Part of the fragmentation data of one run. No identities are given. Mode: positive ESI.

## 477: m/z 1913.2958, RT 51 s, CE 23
182.092 999
437.638 988
287.447 971
160.298 965
567.892 964
1056.705 952
971.771 932
192.149 922
725.708 920
255.786 917
829.857 914
244.621 887
571.877 880
563.578 872
837.415 845
332.749 844
177.993 837

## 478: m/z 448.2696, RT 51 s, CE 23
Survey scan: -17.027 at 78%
202.066 999
88.978 693
247.175 611
152.980 565
348.027 555
119.955 532
191.141 505
188.961 470

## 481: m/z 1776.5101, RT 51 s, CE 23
375.154 999
237.319 972
251.387 958
726.943 956
841.018 938
488.763 937
237.708 929
961.697 906
161.150 895
203.672 862
151.720 845
238.161 805
237.969 734

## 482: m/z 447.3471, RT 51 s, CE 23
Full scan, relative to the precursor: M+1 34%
429.146 999
151.143 588
236.044 533
230.281 518
205.856 514
150.824 504

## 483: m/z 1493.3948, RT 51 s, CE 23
202.089 999
435.267 679
961.356 640
310.235 572
233.839 566
383.034 554
256.052 552
489.944 547

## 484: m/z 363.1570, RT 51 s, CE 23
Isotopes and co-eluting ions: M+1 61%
363.156 999
332.109 220
318.793 171
328.842 170
87.878 164
113.993 157

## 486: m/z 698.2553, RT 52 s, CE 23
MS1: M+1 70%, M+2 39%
239.094 999
369.123 783
295.103 665
160.054 413

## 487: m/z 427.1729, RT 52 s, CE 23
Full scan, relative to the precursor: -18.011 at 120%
427.172 999
420.871 205
287.945 192
82.904 161
102.915 155
87.109 154

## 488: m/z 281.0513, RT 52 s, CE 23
202.089 999
281.051 783
76.913 499

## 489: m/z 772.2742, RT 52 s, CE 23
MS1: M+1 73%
354.148 999
300.141 936
570.093 903
181.913 874
95.121 814
225.993 788

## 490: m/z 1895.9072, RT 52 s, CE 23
202.089 999
1443.434 740
1608.722 722
550.991 702
275.092 674
164.182 672
338.912 580
895.630 571
156.537 550
158.096 526

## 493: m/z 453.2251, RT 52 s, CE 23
453.225 999
267.961 294
236.889 273
216.920 263

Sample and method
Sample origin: Homo sapiens
MS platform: Thermo Orbitrap Exploris 240
This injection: material: cultured fibroblast cells; strain: HFF-hTERT fibroblasts; treatment: mock infection; time: 24 hours post infection; infection status: Uninfected; chromatography: Reversed phase; Phenomenex Kinetex C18 (100 x 2.1mm,2.6um)
Study: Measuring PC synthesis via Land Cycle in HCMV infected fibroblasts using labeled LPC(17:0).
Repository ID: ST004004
